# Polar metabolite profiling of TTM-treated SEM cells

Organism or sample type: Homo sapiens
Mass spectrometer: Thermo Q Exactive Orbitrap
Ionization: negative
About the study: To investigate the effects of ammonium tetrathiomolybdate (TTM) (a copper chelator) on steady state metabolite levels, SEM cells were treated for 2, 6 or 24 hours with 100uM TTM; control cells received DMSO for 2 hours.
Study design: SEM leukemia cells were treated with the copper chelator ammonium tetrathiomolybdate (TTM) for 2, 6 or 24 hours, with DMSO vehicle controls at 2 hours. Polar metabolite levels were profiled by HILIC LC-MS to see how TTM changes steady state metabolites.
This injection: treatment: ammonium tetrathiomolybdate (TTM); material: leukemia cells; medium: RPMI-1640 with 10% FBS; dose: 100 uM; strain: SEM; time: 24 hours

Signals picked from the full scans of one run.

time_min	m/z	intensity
4.12	213.991	2.2e7
4.12	123.998	9.0e6
4.12	162.002	6.5e6
4.12	352.980	5.7e6
4.16	258.984	4.9e8
4.16	138.019	3.4e7
4.16	107.991	1.5e7
4.16	106.996	1.2e7
4.16	204.978	9.6e6
4.18	124.986	4.4e6
4.21	154.984	1.4e7
4.21	306.966	6.2e6
4.21	261.973	5.7e6
4.23	351.978	4.4e7
4.23	153.992	1.2e7
4.23	151.981	1.0e7
4.25	225.996	4.9e6
4.25	812.920	3.8e6
4.27	260.980	4.3e7
4.27	245.981	1.8e7
4.27	305.969	7.5e6
4.29	203.994	1.2e7
4.29	201.991	8.8e6
4.29	205.974	4.2e6
4.29	234.969	4.2e6
4.31	201.001	6.0e6
4.35	352.970	3.0e7
4.35	205.986	2.8e7
4.35	309.984	1.1e7
4.39	303.974	6.2e7
4.39	139.989	3.2e7
4.39	198.990	1.7e7
4.41	232.973	3.4e7
4.41	200.017	3.1e7
4.41	216.978	1.2e7
4.41	206.990	4.0e6
4.43	175.009	6.6e6
4.43	198.001	5.0e6
4.43	154.993	3.7e6
4.46	259.984	4.0e8
4.46	304.977	9.7e6
4.46	171.014	7.1e6
4.46	212.017	3.9e6
4.48	242.981	2.1e7
4.48	174.983	9.9e6
4.48	215.994	8.4e6
4.48	261.995	7.7e6
4.48	134.007	4.5e6
4.48	256.973	4.1e6
4.50	138.986	4.9e8
4.50	350.975	3.1e8
4.50	229.986	2.8e8
4.50	152.989	2.6e8
4.50	169.991	2.2e8
4.50	197.986	2.1e8
4.50	110.991	7.6e7
4.50	196.978	6.8e7
4.50	227.004	2.3e7
4.50	257.999	9.3e6
4.50	155.976	4.6e6
4.50	94.996	4.3e6
4.50	123.986	3.7e6
4.52	259.977	3.1e8
4.52	155.992	2.7e7
4.52	398.955	9.4e6
4.52	164.017	6.7e6
4.52	228.978	6.6e6
4.52	177.979	6.2e6
4.52	188.983	4.6e6
4.54	257.995	2.4e7
4.54	199.982	1.2e7
4.54	257.963	1.1e7
4.56	154.984	1.3e7
4.56	394.930	1.0e7
4.56	197.480	9.1e6
4.56	112.986	4.8e6
4.58	394.986	1.7e7
4.58	278.983	4.5e6
4.60	274.979	1.1e7
4.62	397.963	5.4e7
4.62	394.943	3.2e7
4.62	261.980	3.1e7
4.64	139.989	3.1e7
4.64	230.981	1.2e7
4.64	174.001	4.2e6
4.64	207.982	4.2e6
4.64	277.989	3.8e6
4.66	123.998	1.1e7
4.66	111.994	5.3e6
4.66	353.974	4.8e6
4.67	217.986	1.5e7
4.67	171.987	1.1e7
4.67	261.973	5.0e6
4.67	201.020	4.7e6
4.67	258.976	4.4e6
4.67	202.986	4.1e6
4.69	172.022	1.3e7
4.71	394.938	3.0e7
4.71	398.966	9.6e6
4.71	212.983	6.8e6
